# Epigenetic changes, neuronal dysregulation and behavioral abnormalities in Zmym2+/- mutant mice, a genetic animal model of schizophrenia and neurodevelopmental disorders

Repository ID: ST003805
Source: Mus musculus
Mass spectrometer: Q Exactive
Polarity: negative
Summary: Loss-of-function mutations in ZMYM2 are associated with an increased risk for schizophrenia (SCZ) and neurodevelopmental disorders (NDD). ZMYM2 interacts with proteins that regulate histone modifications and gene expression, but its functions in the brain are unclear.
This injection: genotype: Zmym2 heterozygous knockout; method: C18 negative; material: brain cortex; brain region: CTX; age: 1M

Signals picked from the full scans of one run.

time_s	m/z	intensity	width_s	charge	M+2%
712	96.960	7.0e6	1	-	-
713	96.960	6.8e6	1	-	-
714	96.960	7.2e6	5	-	-
716	478.293	2.5e7	3	1	4
716	96.960	7.3e6	3	-	-
716	436.282	1.4e7	3	1	3
719	566.345	3.8e7	3	1	6
719	96.960	6.9e6	1	-	-
719	583.335	3.9e6	3	1	6
721	96.960	6.8e6	5	-	-
724	146.966	7.1e6	1	-	-
727	528.308	7.3e6	3	1	5
728	146.966	7.8e6	4	-	-
731	146.966	8.0e6	2	-	-
731	96.960	7.0e6	9	-	-
735	146.966	7.5e6	2	1	-
736	96.960	6.4e6	2	-	-
738	462.298	5.5e6	6	1	-
739	96.960	6.5e6	8	-	-
744	146.966	7.7e6	7	-	-
745	96.960	5.9e6	5	-	-
748	146.966	7.1e6	2	-	-
749	146.966	7.4e6	3	-	-
752	146.966	7.5e6	2	-	-
752	96.960	6.0e6	1	-	-
753	96.960	6.1e6	11	-	-
754	146.966	7.6e6	2	-	-
760	480.309	8.4e6	3	1	4
763	568.361	5.4e6	3	1	-
765	96.960	5.3e6	1	-	-
767	146.966	7.1e6	15	-	-
767	109.004	4.3e6	151	-	-
772	96.960	5.2e6	7	-	-
773	96.960	5.0e6	1	-	-
773	250.144	3.3e6	3	1	1
777	480.309	5.6e7	3	1	4
780	568.361	2.9e7	4	1	6
780	585.350	3.3e6	4	1	-
783	276.160	3.8e6	3	1	2
784	96.960	4.9e6	2	-	-
786	96.960	4.7e6	4	-	-
798	146.966	6.2e6	9	-	-
798	96.960	4.4e6	4	-	-
799	96.960	4.3e6	1	-	-
801	96.960	4.2e6	2	-	-
802	464.314	9.5e6	3	1	-
808	96.960	4.1e6	2	-	-
813	96.960	3.7e6	3	-	-
818	96.960	3.7e6	3	-	-
818	146.966	5.7e6	55	-	-
822	529.279	3.7e6	3	1	7
824	116.928	9.6e6	444	-	-
824	106.041	4.4e6	1	1	-
824	96.960	3.8e6	3	-	-
825	96.960	3.3e6	1	-	-
828	96.960	3.6e6	9	-	-
828	106.041	3.5e6	1	1	-
829	301.217	5.5e6	3	1	2
839	106.041	3.1e6	3	-	-
843	227.201	5.5e6	3	1	1
845	96.960	3.0e6	6	-	-
845	106.041	4.3e6	2	1	-
856	106.041	5.3e6	2	1	-
857	106.041	3.6e6	1	-	-
860	327.233	1.7e8	4	1	3
860	655.471	4.5e6	2	1	11
860	395.219	3.9e6	4	1	-
860	412.210	3.5e6	4	1	4
861	253.217	1.1e7	3	1	2
867	106.041	7.5e6	2	1	-
871	121.999	3.1e6	3	-	-
872	303.233	2.6e8	4	1	2
872	607.471	8.5e6	3	1	9
872	388.210	5.2e6	4	1	3
872	629.453	3.5e6	3	1	10
872	121.999	3.1e6	2	-	-
873	106.041	3.8e6	1	-	-
876	106.041	1.6e7	1	-	-
880	279.232	4.1e7	2	1	2
882	150.997	3.1e6	9	-	-
882	329.248	4.2e6	3	1	3
883	106.041	5.3e6	2	-	-
884	121.999	4.5e6	12	-	-
884	146.966	3.7e6	5	-	-
887	106.041	8.7e6	1	-	-
889	106.041	1.2e7	1	-	-
889	151.014	5.3e6	21	-	-
890	116.928	1.6e7	88	-	-
890	150.997	3.8e6	6	-	-
893	150.997	4.1e6	2	-	-
893	106.041	9.1e6	1	1	1
894	106.041	6.8e6	1	-	-
894	151.014	5.5e6	3	-	-
896	106.041	3.1e6	1	-	-
898	150.997	4.5e6	5	-	-
899	106.041	1.2e7	1	1	1
900	149.994	8.9e7	26	-	-
901	305.248	8.9e6	2	1	2
901	106.005	3.8e6	23	-	-
903	146.966	8.4e6	8	-	-
903	134.894	7.1e6	2	-	-
903	196.976	3.8e6	31	-	-
903	149.994	1.0e8	7	1	-
903	151.014	7.7e6	9	-	-
907	106.041	1.3e7	2	1	1
909	121.999	8.6e6	25	-	-
909	106.041	7.9e6	2	-	-
912	121.999	9.4e6	3	-	-
913	106.041	7.4e6	1	1	-
917	107.036	4.7e6	1	-	-
917	121.999	9.9e6	4	-	-
918	134.894	3.8e6	2	-	-
919	149.994	1.5e8	19	1	-
919	121.999	1.1e7	2	-	-
919	186.970	1.1e7	5	-	-
919	151.014	1.1e7	22	-	-
919	180.981	7.1e6	7	-	-
919	255.232	1.1e7	4	-	-
920	106.041	4.6e6	2	-	-
920	212.075	3.8e6	2	1	-
920	146.966	3.3e6	8	-	-
927	150.997	7.9e6	2	-	-
930	281.248	7.2e6	4	1	2
930	149.994	1.8e8	12	1	-
930	121.999	1.3e7	13	-	-
931	106.041	3.2e6	2	1	-
936	146.011	3.0e6	6	-	-
938	106.041	2.0e7	1	1	-
938	150.997	9.6e6	9	-	-
938	107.036	6.4e6	1	-	-
939	212.075	4.3e6	1	1	5
940	151.014	1.2e7	15	-	-
940	146.011	3.7e6	3	-	-
941	149.994	2.0e8	3	-	-
941	121.999	1.4e7	9	-	-
941	106.041	3.1e6	1	-	-
941	212.075	3.1e6	2	-	-
943	107.036	5.9e6	1	-	-
943	131.036	3.4e6	1	-	-
945	121.999	1.6e7	3	-	-
945	149.994	2.2e8	4	1	-
945	146.011	4.2e6	6	-	-
946	106.041	5.9e6	1	-	-
948	150.997	1.2e7	2	-	-
951	106.041	4.9e6	1	1	-
951	149.994	2.3e8	6	1	-
951	121.999	1.7e7	7	-	-
951	110.007	3.1e6	15	-	-
951	212.075	4.5e6	1	1	4
953	150.997	1.3e7	1	-	-
953	106.004	1.1e7	27	-	-
954	122.976	1.5e7	37	-	-
954	106.041	7.4e6	1	1	-
954	110.007	3.5e6	6	-	-
954	134.894	3.0e6	2	-	-
955	146.011	5.2e6	10	-	-
957	146.011	4.9e6	1	-	-
959	150.997	1.6e7	6	-	-
959	265.147	6.9e7	4	1	4
961	133.999	3.2e6	11	-	-
962	212.075	3.2e6	1	-	-
963	134.895	4.9e6	2	-	-
964	149.994	4.6e8	14	1	-
964	109.004	8.5e7	41	-	-
964	121.999	2.8e7	15	1	-
964	106.005	2.1e7	22	1	-
964	151.014	1.7e7	32	1	-
964	150.991	5.0e6	15	1	-
964	133.999	3.8e6	6	-	-
966	146.011	9.4e6	19	-	-
966	134.894	7.1e6	4	-	-
966	110.007	3.8e6	5	-	-
966	248.973	3.7e7	32	-	-
967	297.152	6.9e7	7	1	1
969	121.999	2.6e7	2	-	-
969	134.894	7.9e6	3	-	-
972	149.994	4.2e8	15	1	-
972	121.999	2.8e7	9	-	-
972	212.075	4.3e6	1	-	-
973	212.075	4.4e6	1	-	-
973	150.991	3.9e6	6	-	-
975	134.894	6.4e6	4	-	-
975	150.997	2.0e7	5	-	-
975	151.014	1.5e7	12	-	-
975	133.999	3.4e6	2	-	-
979	106.041	9.7e6	1	-	-
982	212.075	6.8e6	1	1	3
982	121.999	2.2e7	11	-	-
982	150.997	1.7e7	4	-	-
982	178.965	1.3e7	27	-	-
982	134.894	5.2e6	1	-	-
982	133.999	3.4e6	9	-	-
982	150.991	3.2e6	6	-	-
984	106.041	5.1e6	1	-	-
984	146.011	3.5e6	1	-	-
984	279.163	6.6e6	14	1	5
985	146.011	3.2e6	8	-	-
986	311.168	1.1e8	15	1	4
986	116.928	1.2e7	15	-	-
986	134.894	6.2e6	2	-	-
986	138.971	3.9e6	2	-	-
986	283.264	1.1e7	4	1	2
986	212.075	5.8e6	1	-	-
986	138.970	4.0e6	4	-	-
991	106.005	7.8e6	19	-	-
991	212.075	6.1e6	1	1	-
991	106.041	5.1e6	1	-	-
991	134.894	4.9e6	1	-	-
991	327.179	3.1e6	12	1	-
992	134.894	5.5e6	3	-	-
993	106.041	8.0e6	1	1	-
993	212.075	4.5e6	1	1	-
994	325.184	8.0e7	11	1	2
994	339.199	1.6e7	11	1	2
994	293.179	1.3e7	9	1	-
994	212.075	4.2e6	1	-	-
996	106.041	4.8e6	1	-	-
996	134.894	4.3e6	5	-	-
998	212.075	4.9e6	1	1	4
998	106.041	4.4e6	1	1	-
998	134.894	4.8e6	3	-	-
999	106.041	6.5e6	1	1	-
1001	121.999	1.2e7	2	-	-
1002	106.041	7.7e6	2	1	-
1003	121.999	1.3e7	18	-	-
1004	106.041	5.6e6	1	-	-
1004	212.075	5.6e6	3	1	5
1005	106.041	1.5e7	1	-	-
1006	106.041	2.1e7	1	1	-
1006	107.036	3.4e6	1	-	-
1007	150.997	8.6e6	4	-	-
1009	106.041	6.1e6	1	1	-
1009	150.997	5.5e6	1	-	-
1011	150.997	7.8e6	4	-	-
1011	106.041	1.1e7	1	1	-
1015	106.041	6.9e6	2	-	-
1015	149.994	1.1e8	8	1	-
1016	116.928	5.9e6	18	-	-
1016	134.894	5.6e6	15	-	-
1016	106.041	1.9e7	2	1	1
1017	212.075	5.1e6	4	-	-
1022	106.041	9.1e6	2	1	1
1022	107.036	3.1e6	1	1	8
1022	121.999	9.5e6	7	-	-
1022	151.014	5.7e6	32	-	-
1022	149.994	1.2e8	20	1	-
1026	106.041	5.8e6	3	-	-
1029	106.041	6.0e6	2	-	-
1030	150.997	5.9e6	4	-	-
1031	106.041	1.1e7	2	1	-
1032	212.075	6.5e6	3	1	4
1033	150.997	5.6e6	2	-	-
1036	150.997	5.8e6	2	-	-
1038	106.041	1.1e7	1	1	-
1040	106.041	1.3e7	2	1	-
1041	121.999	9.8e6	40	1	-
1041	212.075	6.3e6	5	1	4
1041	150.997	6.3e6	5	-	-
1041	134.894	4.7e6	35	-	-
1041	149.994	1.1e8	9	-	-
1042	106.041	6.0e6	3	-	-
1048	106.041	3.9e6	1	-	-
1048	150.997	5.5e6	6	-	-
1052	106.041	4.7e6	1	1	-
1053	150.997	5.4e6	1	-	-
1053	151.014	4.5e6	20	-	-
1054	106.041	5.4e6	2	-	-
1056	106.041	1.3e7	2	1	-
1056	106.041	5.2e6	1	1	-
1056	150.997	4.6e6	2	-	-
1063	150.997	4.8e6	3	-	-
1065	106.041	1.1e7	2	1	-
1067	212.075	7.0e6	6	1	-
1067	150.997	5.6e6	5	-	-
1067	134.894	3.6e6	1	-	-
1067	134.894	3.6e6	5	-	-
1071	106.041	4.4e6	1	-	-
1074	150.997	4.5e6	3	-	-
1076	106.041	4.1e6	1	-	-
1077	106.041	3.8e6	1	-	-
1078	134.894	3.3e6	19	-	-
1078	150.997	5.1e6	3	-	-
1080	150.997	4.6e6	2	-	-
1080	106.041	4.5e6	3	-	-
1081	106.041	7.9e6	1	1	-
1082	150.997	5.2e6	10	-	-
1088	212.075	5.9e6	6	1	-
1088	106.041	1.2e7	1	1	-
1091	106.041	7.5e6	1	1	-
1092	150.997	3.9e6	1	-	-
1094	150.997	5.3e6	3	-	-
1094	106.041	3.8e6	1	-	-
1094	134.894	3.6e6	2	-	-
1096	106.041	9.1e6	2	1	-
1099	106.041	1.8e7	1	-	-
1106	150.997	5.5e6	1	-	-
1107	149.994	1.1e8	93	1	-
1107	121.999	9.8e6	76	-	-
1107	212.075	6.7e6	3	1	-
1107	151.014	5.2e6	49	-	-
1107	106.005	5.1e6	78	-	-
1107	134.894	4.7e6	17	-	-
1108	106.041	8.6e6	1	1	-
1112	106.041	7.9e6	2	1	-
1113	134.894	3.9e6	7	-	-
1113	150.997	6.4e6	6	-	-
1116	106.041	3.3e6	4	1	-
1118	106.041	1.0e7	1	-	-
1122	106.041	9.0e6	2	-	-
1129	106.041	4.5e6	3	-	-
1130	106.041	1.7e7	1	-	-
1130	150.997	5.3e6	7	-	-
1131	134.894	3.1e6	16	-	-
1133	106.041	7.1e6	1	1	-
1134	150.997	3.9e6	2	-	-
1136	106.041	7.7e6	2	-	-
1137	150.997	3.9e6	2	-	-
1139	150.997	4.0e6	2	-	-
1143	106.041	9.5e6	1	1	-
1143	150.997	4.3e6	5	-	-
1147	106.041	1.0e7	1	-	-
1147	149.994	9.8e7	11	1	-
1147	121.999	8.3e6	10	-	-
1148	212.075	7.6e6	7	1	1
1151	106.041	8.5e6	2	1	-
1155	106.041	4.3e6	2	-	-
1155	151.014	4.2e6	26	-	-
1156	149.994	9.3e7	7	1	-
1156	106.041	1.1e7	2	1	-
1159	106.041	5.2e6	1	-	-
1160	121.999	7.9e6	8	-	-
1160	106.041	5.3e6	2	1	-
1160	150.997	5.2e6	2	-	-
1161	151.014	4.2e6	13	-	-
1162	106.041	5.8e6	1	-	-
1163	150.997	4.8e6	4	-	-
1166	106.041	3.2e6	2	-	-
1169	149.994	9.4e7	18	1	-
1169	121.999	8.0e6	28	1	-
1169	106.041	6.0e6	2	-	-
1169	106.005	4.3e6	27	-	-
1169	212.075	7.0e6	5	1	4
1170	151.014	3.5e6	4	-	-
1174	106.041	3.2e6	2	-	-
1176	150.997	4.0e6	3	-	-
1180	150.997	4.3e6	3	-	-
1182	150.997	4.9e6	7	-	-
1190	106.041	5.3e6	3	-	-
1190	150.997	5.3e6	2	-	-
1191	212.075	8.1e6	3	1	4
1191	149.994	9.6e7	10	1	-
1191	106.041	2.0e7	1	1	-
1195	149.994	8.4e7	4	1	-
1197	106.041	5.4e6	1	1	-
